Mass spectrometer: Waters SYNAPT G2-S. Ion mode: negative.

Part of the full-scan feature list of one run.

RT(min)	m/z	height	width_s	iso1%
8.19	586.299	1.5e3	5	40
8.19	529.286	8.8e2	11	-
8.19	613.336	7.2e2	5	-
8.19	517.279	6.7e2	7	-
8.19	531.210	6.5e2	3	-
8.20	482.294	2.7e3	7	40
8.20	463.222	2.5e3	4	-
8.20	535.221	1.5e3	3	-
8.20	745.200	1.3e3	3	-
8.20	584.232	6.4e2	76	-
8.20	318.634	4.2e2	9	-
8.22	513.275	4.5e3	92	-
8.22	531.286	1.8e3	6	-
8.22	464.301	9.3e2	5	-
8.22	515.268	6.9e2	11	-
8.22	267.079	6.3e2	10	-
8.22	599.271	6.0e2	6	-
8.22	511.266	5.7e2	10	-
8.22	373.202	5.2e2	29	-
8.22	538.320	4.9e2	8	-
8.22	525.302	4.1e2	9	-
8.24	277.141	3.7e3	4	-
8.24	338.122	3.1e3	5	-
8.24	455.315	3.0e3	4	-
8.24	223.134	2.8e3	5	-
8.24	539.297	2.6e3	6	-
8.24	365.158	1.8e3	5	-
8.24	485.289	1.5e3	7	-
8.24	520.269	1.0e3	8	-
8.24	251.048	4.3e2	14	-
8.27	443.315	2.7e3	4	-
8.27	555.292	1.3e3	4	-
8.27	489.174	8.9e2	5	-
8.27	515.285	8.4e2	22	-
8.27	383.122	4.7e2	11	-
8.27	627.828	4.2e2	37	-
8.28	351.181	1.3e3	7	-
8.28	563.247	9.4e2	4	-
8.28	751.241	9.0e2	5	-
8.30	543.254	3.4e3	5	37
